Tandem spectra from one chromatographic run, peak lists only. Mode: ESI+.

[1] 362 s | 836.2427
184.0729   635, 281.0507   207, 341.0190   270, 355.0718   999, 371.1033   240
386.9726   166, 429.0901   398, 445.1208   164, 460.9577   123, 503.1151   126
520.9575   169, 534.9633   121, 580.9549   289, 584.9593   143, 594.9371   325
596.9340   272, 608.9850   118, 610.9759   199, 640.9574   133, 651.5386   655
654.9377   129, 828.5458   253

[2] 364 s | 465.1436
73.0482   39, 74.0505   16, 147.0661   71, 148.0686   57, 149.0634   39
207.0328   22, 208.0334   34, 209.0263   35, 210.0356   40, 326.9754   32
326.9922   20, 327.9897   54, 342.0176   153, 343.0160   242, 344.0193   631
431.0848   95, 432.0914   637, 447.1070   13, 447.1282   17, 448.1224   999
462.9515   24, 465.1474   491

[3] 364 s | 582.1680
73.0498   21, 312.9874   63, 326.9691   93, 328.9593   17, 370.9273   17
370.9443   35, 372.9353   23, 372.9952   62, 374.9892   50, 386.9709   999
387.9719   31, 388.9679   208, 400.9857   255, 415.0057   34, 460.9883   32
461.0259   306, 463.0428   44, 475.0094   137, 505.0956   63, 523.0971   17
565.1521   60, 582.1712   264

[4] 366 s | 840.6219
184.0740   137, 782.5703   999

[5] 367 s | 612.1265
239.0043   770, 252.9846   999, 254.9993   278, 268.9781   138, 270.9954   62
281.0519   102, 297.0479   291, 341.0144   45, 355.0717   115, 356.1194   50
386.9675   118, 429.0887   60, 432.9167   58, 432.9357   49, 446.9370   251
446.9734   138, 460.9498   341, 492.9778   46, 492.9977   297, 506.9770   258
553.0569   80, 612.1334   415

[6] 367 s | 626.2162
73.0489   33, 147.0656   30, 191.0014   11, 207.0329   125, 221.0847   20
223.0640   265, 250.9685   13, 265.0196   24, 266.9998   285, 268.9789   12
281.0520   395, 297.0833   114, 324.9872   20, 341.0188   321, 355.0707   999
371.1020   917, 415.0371   14, 429.0892   275, 445.1207   399, 503.1076   26
519.1400   57, 626.2153   577

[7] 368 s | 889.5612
184.0749   106, 341.3079   45, 551.3347   14, 629.5502   542, 758.5505   16
758.5898   28, 806.5688   999, 829.5358   12, 831.5737   12, 889.5705   339

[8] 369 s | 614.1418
239.0025   139, 241.0024   101, 252.9844   185, 254.9838   98, 255.0026   101
297.0435   67, 312.9858   324, 326.9683   85, 357.0459   103, 357.0617   64
386.9715   780, 432.9164   227, 432.9502   108, 446.9370   401, 446.9750   619
448.9532   87, 460.9504   454, 462.9514   145, 492.9958   599, 495.0029   103
597.1337   59, 614.1440   999

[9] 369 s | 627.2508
73.0497   33, 207.0330   107, 208.0341   57, 223.0649   209, 224.0648   120
266.9993   217, 267.9997   165, 281.0513   342, 282.0527   256, 297.0821   77
298.0826   68, 341.0194   184, 342.0190   266, 355.0717   630, 356.0722   881
371.1013   634, 372.1040   999, 429.0927   102, 430.0891   312, 445.1196   152
446.1200   461, 520.1381   44

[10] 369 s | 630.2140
268.9980   104, 283.0520   124, 343.0175   111, 356.0735   110, 357.0692   297
358.0698   228, 359.0642   206, 372.0983   120, 373.1030   370, 374.1001   205
375.0989   200, 386.9703   210, 433.0764   95, 446.9387   171, 447.1218   131
449.1224   135, 460.9531   411, 506.9349   98, 520.9581   700, 553.0002   247
566.9749   187, 630.2128   999

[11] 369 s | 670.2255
73.0502   15, 252.9811   39, 255.0025   15, 268.9792   20, 297.0458   14
386.9663   14, 432.9195   12, 444.9511   11, 446.9716   999, 448.9854   42
460.9512   515, 462.9647   11, 464.9950   10, 491.0356   162, 504.9646   20
506.9803   27, 509.0401   13, 520.9534   13, 551.0468   15, 551.0961   99
653.2003   14, 670.2268   356

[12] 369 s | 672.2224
446.9348   107, 446.9664   112, 447.9758   193, 448.9732   999, 450.9813   57
460.9599   194, 461.9534   123, 462.9515   626, 475.0108   46, 492.0323   80
493.0116   70, 493.0420   132, 506.9745   53, 508.9823   48, 520.9382   52
522.9456   44, 553.0922   80, 595.0864   47, 595.1135   43, 655.1791   42
655.2073   43, 672.2196   617

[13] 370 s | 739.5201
59.0637   22, 184.0743   52, 556.5076   660, 598.4683   29, 598.4961   322
680.4484   46, 680.4956   999, 737.1935   48

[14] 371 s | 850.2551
184.0743   46, 207.0337   16, 223.0649   31, 267.0000   52, 281.0539   88
297.0846   42, 341.0152   95, 355.0718   374, 371.1031   253, 372.9948   12
415.0443   24, 429.0892   130, 445.1217   176, 503.1091   45, 519.1382   37
579.5302   20, 594.9310   27, 790.5039   57, 806.5658   85, 806.5981   25
815.2217   170, 850.2522   999

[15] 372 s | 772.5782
184.0738   131, 185.0788   36, 186.0794   18, 385.2744   99, 388.2641   51
508.2744   5, 579.5449   8, 580.5379   17, 581.5441   82, 582.5423   29
583.5485   102, 631.5105   32, 717.5818   10, 739.5718   8, 754.5219   7
755.5753   16, 770.5669   6, 772.5757   999

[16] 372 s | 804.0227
86.0971   26, 125.0004   18, 184.0747   506, 185.0754   26, 520.9734   24
581.9467   17, 608.9886   17, 621.4659   96, 621.4913   222, 623.0322   35
623.5062   53, 639.0258   36, 745.4766   401, 758.5654   95, 758.5886   143
759.5703   39, 782.5731   679, 782.6283   20, 783.5721   999, 783.6334   20
784.5670   192, 784.5937   195

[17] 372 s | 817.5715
125.0008   14, 184.0732   412, 185.0778   52, 478.3306   10, 550.3296   31
623.5032   14, 624.5178   10, 645.4879   95, 646.4869   19, 758.5774   99
759.5739   999, 769.4824   94, 770.4810   14, 805.5616   13, 806.5727   516
807.5682   190, 808.5649   32, 808.5908   17, 809.5542   15, 809.5746   11
809.5862   13, 814.9769   12

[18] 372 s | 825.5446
184.0719   69, 367.2054   19, 478.2690   16, 478.3324   151, 514.3012   8
550.3312   221, 551.3367   31, 580.5414   9, 623.5063   75, 624.5084   13
661.4254   22, 697.4214   52, 697.8943   9, 697.9410   8, 712.2681   22
767.5707   29, 785.4296   36, 806.5701   14, 806.5815   11, 809.5815   10
822.9119   17, 825.5452   999

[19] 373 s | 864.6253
184.0733   108, 806.5705   999, 864.6235   197

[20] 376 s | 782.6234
86.0982   51, 125.0003   128, 166.0632   30, 184.0732   999, 184.8584   71
184.9636   52, 185.0659   54, 185.1686   55, 186.0727   24, 478.3295   26
496.3401   77, 526.3291   37, 599.5031   22, 780.0732   189

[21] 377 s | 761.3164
124.9999   33, 184.0737   999, 185.0765   429, 186.0783   299, 187.0804   40
758.5694   19, 759.1512   57

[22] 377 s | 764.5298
184.0740   29, 253.2541   12, 327.2900   11, 340.2833   11, 579.5355   819
623.5029   673, 764.5383   999

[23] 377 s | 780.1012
146.9816   75, 184.0731   711, 185.0781   53, 575.5031   179, 597.4839   796
721.4789   999, 758.5654   697, 759.5705   924, 760.5757   472, 761.5744   65

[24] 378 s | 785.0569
86.0972   14, 125.0007   35, 184.0737   999, 185.0768   236, 186.0779   106
502.3298   15, 783.0764   25

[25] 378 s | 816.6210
184.0732   154, 758.5698   999, 816.6172   226

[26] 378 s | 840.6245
184.0722   121, 502.3213   22, 584.3147   12, 655.5608   26, 758.5852   10
780.5198   12, 782.5700   999, 832.5765   14, 840.6171   159

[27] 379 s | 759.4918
86.0983   47, 125.0007   117, 166.0638   25, 184.0737   999, 184.8582   62
184.9634   53, 185.0757   385, 479.3323   16, 496.3412   37, 497.3445   46
502.3276   16, 503.3322   24, 576.5061   32, 757.1523   191

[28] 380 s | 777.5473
184.0730   10, 319.1912   8, 419.2566   10, 443.2562   9, 478.3308   152
479.3337   18, 490.2941   12, 502.2552   8, 502.3311   223, 503.3358   18
521.3018   13, 575.5095   85, 576.5010   17, 637.4278   20, 640.2701   12
649.4258   60, 649.9258   30, 664.2629   26, 737.4374   27, 758.5719   41
759.5678   14, 777.5454   999

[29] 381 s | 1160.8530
184.0743   138, 502.3300   21, 597.4874   47, 598.4908   23, 721.4685   66
721.4996   34, 722.4689   45, 745.4613   23, 758.5701   921, 759.5790   380
760.5897   26, 770.5439   26, 780.5508   999, 781.5535   741, 782.5675   432
783.5259   19, 783.5684   173, 784.5754   65, 804.5464   480, 805.5478   273
806.5676   223, 1160.8386   937

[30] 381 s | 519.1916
73.0472   168, 252.9820   122, 266.9858   208, 313.9920   90, 324.9860   230
326.9607   507, 326.9895   92, 327.0030   701, 327.0312   138, 341.0231   999
415.0427   468, 415.0817   182

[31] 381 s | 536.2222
252.9810   37, 267.0003   140, 285.0440   47, 312.9463   37, 324.9854   120
326.9639   152, 327.0035   487, 327.0395   98, 327.0911   32, 341.0194   999
343.0365   81, 372.9912   128, 375.0024   41, 386.9689   212, 387.0935   50
393.0151   50, 415.0321   66, 415.0747   554, 417.0868   64, 459.1426   60
519.1962   209, 536.2172   322

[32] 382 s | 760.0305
86.0979   26, 125.0004   62, 166.0628   12, 184.0733   999, 185.0759   238
186.0767   13, 757.1452   37

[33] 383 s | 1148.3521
184.0729   62, 502.3348   10, 597.4846   51, 721.4740   68, 722.4887   11
758.5687   737, 759.5681   142, 780.5518   999, 781.5579   158, 1148.3358   278

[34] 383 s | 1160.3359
184.0713   64, 478.3295   27, 502.3320   17, 597.4947   15, 598.4989   18
599.5198   12, 721.4875   66, 722.4806   49, 758.5703   432, 759.5671   120
760.5618   17, 769.6191   14, 780.5515   999, 780.6126   44, 781.5578   411
782.5660   330, 783.5671   54, 784.5701   18, 804.5550   341, 805.5452   84
808.5961   24, 1160.3380   733

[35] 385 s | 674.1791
254.9831   45, 386.9691   44, 388.9694   58, 432.9231   44, 433.9221   50
434.9187   160, 446.9341   65, 447.9333   88, 448.9366   429, 460.9481   101
461.9496   76, 462.9510   474, 494.9904   206, 506.9682   57, 507.9774   56
508.9733   385, 510.9796   50, 520.9601   46, 522.9583   200, 553.0305   40
555.0502   87, 674.1778   999

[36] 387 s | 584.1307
253.0214   75, 267.0353   77, 312.9504   107, 312.9880   148, 326.9681   137
327.0300   66, 341.0206   62, 358.9430   55, 372.9543   319, 372.9887   169
374.9523   95, 386.9706   999, 388.9660   225, 400.9831   231, 432.9926   465
434.9922   195, 446.9738   649, 460.9904   147, 475.0046   118, 507.0499   255
521.0245   160, 584.1370   915

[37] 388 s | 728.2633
239.0067   25, 252.9491   24, 252.9842   419, 254.9667   24, 254.9996   162
268.9789   515, 270.9943   226, 297.0466   180, 313.0421   105, 355.0876   113
446.9724   376, 460.9494   999, 462.9709   34, 506.9797   225, 507.0275   64
520.9556   506, 522.9736   46, 549.0760   109, 567.0395   54, 609.0761   27
609.1323   48, 728.2689   242

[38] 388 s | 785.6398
86.0981   33, 125.0003   96, 184.0733   999, 185.0757   404, 522.3550   23
523.3597   32, 783.0816   148

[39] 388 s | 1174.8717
184.0733   149, 502.3304   30, 598.4966   30, 623.4955   25, 624.5060   29
722.4720   34, 747.5009   90, 748.5251   48, 758.5676   453, 759.5699   246
760.5684   25, 780.5502   395, 781.5546   274, 782.5649   73, 783.5747   50
784.5839   999, 785.5884   416, 786.5914   66, 806.5682   900, 807.5730   523
808.5751   182, 809.5723   37

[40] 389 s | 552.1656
239.0060   77, 252.9868   52, 312.9829   49, 326.9665   171, 355.0706   93
358.9308   73, 358.9548   77, 370.9328   64, 372.9504   569, 372.9816   83
373.0051   52, 386.9705   969, 400.9808   160, 401.0039   116, 414.9920   88
415.0099   106, 417.0115   79, 429.0201   68, 475.0680   54, 475.0812   289
489.0602   342, 552.1656   999

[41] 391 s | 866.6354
184.0732   117, 783.5820   11, 784.5822   21, 808.5863   999, 866.6375   186

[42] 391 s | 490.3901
55.0586   21, 100.1130   814, 175.1674   19, 490.3968   999

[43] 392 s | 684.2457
252.9845   42, 253.0249   16, 255.0036   19, 266.9959   19, 268.9771   19
341.0214   14, 429.0890   18, 446.9714   999, 448.9928   35, 460.9535   467
476.9969   14, 491.0373   143, 504.9658   23, 505.0332   12, 509.0492   39
518.9670   24, 520.9650   17, 551.0887   67, 565.0480   19, 565.1078   14
667.2162   15, 684.2388   549

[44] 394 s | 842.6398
184.0738   122, 659.5063   12, 783.4886   14, 784.5870   999, 842.6324   227

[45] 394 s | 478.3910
88.1141   999, 337.2636   39, 355.2141   121, 448.2779   30, 478.3951   449

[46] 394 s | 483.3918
57.0770   5, 61.0149   18, 87.0275   5, 99.0282   14, 117.0368   164
135.0491   12, 199.1209   49, 409.3466   139, 483.3898   999

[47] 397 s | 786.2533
125.0005   29, 184.0739   999, 185.0768   265, 186.0783   87, 268.9795   35
520.9535   25, 784.0811   46, 786.2543   50

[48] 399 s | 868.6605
184.0743   109, 785.5905   33, 809.5849   20, 810.5988   999

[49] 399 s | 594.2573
267.0013   68, 283.0234   20, 285.0478   35, 324.9817   20, 326.9672   245
327.0009   87, 341.0180   231, 343.0299   25, 370.9399   28, 372.9923   77
385.0806   23, 386.9698   999, 388.9864   59, 390.9965   116, 415.0424   442
431.0657   86, 433.0804   63, 451.0605   87, 475.1334   209, 517.1849   33
577.2330   32, 594.2556   271

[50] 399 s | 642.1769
253.0234   30, 326.9619   30, 372.9525   32, 372.9909   78, 386.9704   371
388.9662   36, 400.9890   130, 432.9941   149, 434.9909   55, 446.9727   999
447.9772   33, 448.9695   156, 460.9531   544, 474.9665   32, 474.9961   123
493.0656   28, 521.0280   412, 523.0468   56, 534.9997   46, 535.0152   49
625.1591   74, 642.1760   631

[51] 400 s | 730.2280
252.9849   41, 268.9817   25, 312.9855   73, 326.9657   65, 432.9066   22
432.9248   43, 446.9384   211, 460.9525   243, 504.9230   26, 506.9758   497
508.9900   46, 518.9454   27, 520.9553   720, 522.9663   30, 550.9813   23
551.0387   132, 564.9707   57, 566.9824   26, 569.0417   22, 589.5212   134
611.0978   59, 730.2263   999

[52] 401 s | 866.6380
184.0742   114, 808.5835   999

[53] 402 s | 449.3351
59.0635   786, 305.1977   19, 328.9662   89, 350.3473   81, 366.2574   62
370.9357   84, 386.9700   182, 388.9866   171, 449.3382   999

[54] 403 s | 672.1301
238.9670   66, 239.0040   575, 252.9841   506, 254.9998   127, 270.9961   57
281.0574   46, 297.0448   196, 299.0073   631, 312.9861   999, 326.9671   232
357.0500   156, 372.9898   91, 386.9649   107, 446.9305   63, 446.9661   80
460.9548   269, 506.9404   129, 520.9531   443, 534.9709   53, 552.9968   235
566.9766   155, 672.1299   598

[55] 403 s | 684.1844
239.0046   317, 252.9841   876, 254.9989   320, 268.9781   354, 270.9943   132
297.0440   209, 313.0448   86, 446.9372   148, 446.9747   344, 460.9520   488
489.0692   58, 505.0514   88, 506.9715   537, 508.9900   92, 520.9410   85
520.9604   217, 549.0049   73, 551.0881   74, 563.0226   68, 569.0542   98
607.1912   71, 684.1839   999

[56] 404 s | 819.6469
184.0737   833, 185.0772   120, 760.5829   77, 761.5891   999, 816.9941   33

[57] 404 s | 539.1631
147.0663   73, 148.0677   43, 149.0635   32, 222.0868   23, 223.0842   33
268.0163   27, 281.0509   184, 282.0526   281, 283.0495   335, 284.0502   260
327.9687   47, 328.9684   64, 329.9673   85, 342.0210   30, 343.0126   25
344.0154   48, 416.0365   30, 417.0376   61, 418.0381   158, 506.1052   350
522.1368   277, 539.1660   999

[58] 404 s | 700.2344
207.0323   42, 223.0630   97, 267.0006   165, 281.0531   253, 297.0832   92
337.2741   127, 341.0190   250, 355.0715   698, 364.2622   74, 371.1029   671
386.9711   21, 429.0896   247, 445.1225   386, 446.9718   70, 448.9727   27
460.9526   130, 503.1070   23, 519.1396   43, 521.0262   29, 535.0059   57
559.5094   37, 700.2345   999

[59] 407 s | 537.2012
73.0489   30, 147.0658   177, 148.0669   85, 207.0327   42, 208.0318   31
221.0845   79, 222.0851   62, 223.0633   31, 224.0650   23, 265.0196   54
266.0204   54, 281.0517   850, 282.0523   999, 326.9665   147, 327.9669   207
341.0188   89, 342.0190   160, 415.0374   110, 416.0381   392, 503.1109   21
504.1088   541, 520.1398   409

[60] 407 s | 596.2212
253.0236   193, 267.0360   298, 269.0530   96, 281.0499   156, 312.9504   115
312.9865   249, 326.9652   610, 327.0017   295, 327.0376   214, 341.0133   122
386.9590   130, 387.0419   293, 400.9864   345, 401.0182   986, 415.0351   128
432.9804   69, 447.0993   82, 475.0725   487, 477.0874   81, 489.0525   72
579.1996   151, 596.2208   999

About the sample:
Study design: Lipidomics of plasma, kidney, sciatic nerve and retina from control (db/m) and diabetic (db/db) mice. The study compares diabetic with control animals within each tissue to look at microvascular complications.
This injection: run type: pooled QC
Study: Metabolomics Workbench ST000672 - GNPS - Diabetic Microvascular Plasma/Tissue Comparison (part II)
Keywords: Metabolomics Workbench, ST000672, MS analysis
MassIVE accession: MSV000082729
